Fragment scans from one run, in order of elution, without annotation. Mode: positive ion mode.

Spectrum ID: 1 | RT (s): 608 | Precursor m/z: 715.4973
87.0504 ... 27; 89.0652 ... 26; 99.0863 ... 47; 115.0797 ... 32;
117.0958 ... 100; 133.0906 ... 38; 157.1271 ... 49; 175.1374 ... 86;
177.1161 ... 28; 233.1797 ... 38; 389.2547 ... 42; 447.2960 ... 53;
454.2836 ... 30; 505.3352 ... 37; 563.3742 ... 43; 621.4213 ... 35;
679.4639 ... 42; 709.4639 ... 28; 711.4556 ... 28; 711.8000 ... 44;
712.1429 ... 63; 712.4732 ... 51
END

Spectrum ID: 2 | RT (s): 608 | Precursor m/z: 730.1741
99.0860 ... 37; 115.0808 ... 48; 117.0965 ... 100; 133.0903 ... 30;
157.1263 ... 41; 175.1374 ... 81; 186.1281 ... 30; 233.1779 ... 38;
349.1852 ... 39; 389.2518 ... 56; 447.2896 ... 87; 505.3304 ... 60;
534.3405 ... 35; 563.3768 ... 70; 621.4140 ... 69; 639.3962 ... 33;
679.4578 ... 55; 697.4332 ... 38; 726.4825 ... 65; 726.8172 ... 82;
727.1512 ... 49; 727.4818 ... 38
END

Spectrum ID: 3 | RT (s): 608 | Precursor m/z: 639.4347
117.0957 ... 7; 175.1369 ... 5; 361.2213 ... 5; 380.2495 ... 5;
389.2520 ... 9; 395.2530 ... 6; 409.2699 ... 6; 419.2636 ... 8;
424.2754 ... 6; 438.2911 ... 5; 447.2942 ... 11; 453.2969 ... 6;
467.3099 ... 4; 477.3035 ... 5; 482.3152 ... 5; 505.3361 ... 9;
511.3372 ... 4; 535.3472 ... 5; 563.3770 ... 7; 593.3862 ... 5;
621.4183 ... 9; 639.4349 ... 100
END

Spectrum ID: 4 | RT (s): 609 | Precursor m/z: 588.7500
117.0948 ... 32; 175.1382 ... 25; 313.2020 ... 32; 331.2120 ... 24;
342.2245 ... 16; 351.2323 ... 17; 371.2433 ... 19; 380.2455 ... 32;
380.7487 ... 16; 389.2526 ... 74; 409.2700 ... 37; 429.2854 ... 25;
438.2906 ... 40; 438.7925 ... 27; 447.2943 ... 100; 467.3109 ... 24;
467.8132 ... 16; 496.3312 ... 25; 505.3411 ... 64; 506.3408 ... 19;
563.3834 ... 55; 564.3851 ... 23
END

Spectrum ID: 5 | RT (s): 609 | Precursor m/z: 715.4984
99.0859 ... 57; 115.0804 ... 38; 117.0960 ... 100; 133.0907 ... 41;
157.1263 ... 47; 175.1374 ... 69; 233.1784 ... 56; 363.2032 ... 31;
389.2526 ... 52; 438.2903 ... 32; 447.2945 ... 62; 454.2867 ... 31;
505.3364 ... 58; 563.3782 ... 56; 595.3675 ... 30; 621.4220 ... 48;
653.4067 ... 32; 679.4601 ... 57; 711.4518 ... 43; 711.8059 ... 50;
712.1395 ... 52; 712.4694 ... 56
END

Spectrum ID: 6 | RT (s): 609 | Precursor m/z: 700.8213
99.0860 ... 36; 115.0803 ... 41; 117.0960 ... 100; 133.0906 ... 39;
157.1271 ... 54; 175.1372 ... 65; 233.1789 ... 39; 389.2526 ... 54;
435.2593 ... 34; 438.2884 ... 33; 447.2923 ... 61; 461.2902 ... 33;
490.3128 ... 33; 505.3372 ... 50; 563.3775 ... 37; 621.4194 ... 46;
651.4337 ... 31; 679.4573 ... 43; 697.4674 ... 62; 697.8051 ... 77;
698.1357 ... 43; 698.4675 ... 32
END

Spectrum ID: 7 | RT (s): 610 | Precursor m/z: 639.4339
117.0950 ... 5; 175.1378 ... 5; 313.2020 ... 4; 331.2115 ... 4;
361.2217 ... 4; 380.2503 ... 6; 389.2545 ... 9; 395.2531 ... 4;
409.2691 ... 4; 419.2629 ... 6; 424.2753 ... 7; 438.2891 ... 4;
447.2968 ... 12; 453.2961 ... 9; 477.3068 ... 7; 482.3165 ... 5;
505.3368 ... 9; 535.3489 ... 4; 563.3771 ... 8; 593.3900 ... 6;
621.4196 ... 7; 639.4353 ... 100
END

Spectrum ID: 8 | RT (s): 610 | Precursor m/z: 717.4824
117.0967 ... 10; 157.1262 ... 5; 175.1376 ... 6; 186.1295 ... 4;
233.1788 ... 5; 380.2485 ... 5; 389.2530 ... 8; 396.2444 ... 5;
409.2697 ... 5; 425.2643 ... 6; 438.2916 ... 5; 447.2944 ... 12;
454.2855 ... 7; 483.3083 ... 7; 505.3350 ... 8; 512.3286 ... 5;
563.3765 ... 8; 621.4191 ... 8; 653.4114 ... 5; 679.4630 ... 8;
711.4534 ... 6; 717.4850 ... 100
END

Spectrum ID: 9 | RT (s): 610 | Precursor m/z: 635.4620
87.0501 ... 32; 117.0958 ... 84; 175.1368 ... 56; 233.1795 ... 38;
313.2008 ... 36; 361.2196 ... 40; 389.2548 ... 91; 395.2541 ... 57;
409.2704 ... 52; 419.2639 ... 62; 424.2738 ... 49; 438.2890 ... 28;
447.2943 ... 100; 453.2965 ... 39; 477.3051 ... 64; 482.3187 ... 37;
505.3364 ... 81; 511.3367 ... 33; 535.3461 ... 47; 563.3792 ... 65;
593.3901 ... 48; 621.4190 ... 64
END

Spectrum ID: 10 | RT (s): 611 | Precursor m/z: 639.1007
117.0958 ... 6; 175.1369 ... 3; 331.2121 ... 3; 366.2300 ... 3;
380.2502 ... 4; 389.2523 ... 6; 395.2542 ... 3; 409.2689 ... 3;
419.2632 ... 5; 424.2753 ... 4; 438.2906 ... 3; 447.2938 ... 7;
453.2943 ... 5; 467.3113 ... 3; 477.3045 ... 3; 505.3366 ... 7;
511.3379 ... 3; 535.3494 ... 4; 563.3761 ... 6; 593.3873 ... 3;
621.4183 ... 5; 639.0999 ... 100
END

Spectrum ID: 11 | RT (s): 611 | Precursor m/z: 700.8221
99.0856 ... 48; 117.0960 ... 100; 133.0904 ... 44; 157.1268 ... 55;
175.1370 ... 88; 233.1776 ... 44; 377.2179 ... 47; 389.2531 ... 69;
409.2673 ... 41; 432.2735 ... 45; 447.2942 ... 81; 490.3135 ... 45;
505.3363 ... 67; 519.3333 ... 38; 563.3771 ... 63; 621.4193 ... 65;
667.4247 ... 54; 679.4593 ... 59; 697.1349 ... 49; 697.4673 ... 73;
697.8028 ... 48; 698.4558 ... 38
END

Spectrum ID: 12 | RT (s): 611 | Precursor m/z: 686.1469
115.0803 ... 44; 117.0957 ... 71; 157.1272 ... 47; 175.1368 ... 74;
186.1286 ... 32; 233.1780 ... 39; 389.2509 ... 37; 419.2659 ... 38;
433.2808 ... 35; 447.2917 ... 57; 505.3341 ... 53; 563.3782 ... 35;
607.4043 ... 33; 621.4160 ... 52; 651.4257 ... 34; 679.4554 ... 45;
681.4419 ... 43; 682.4496 ... 41; 682.6937 ... 37; 682.7915 ... 65;
683.1277 ... 100; 683.4615 ... 55
END

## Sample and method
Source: Mus musculus
Mass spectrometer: impact
Treatment: uninfected control
Method: LC-MS C18 positive ESI, maXis Impact
Health: healthy
Latitude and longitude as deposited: 32.84 N, 117.26 W
Infection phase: pre
Time: day 0 post-infection
Material: feces
Extract: 50% methanol
Accession: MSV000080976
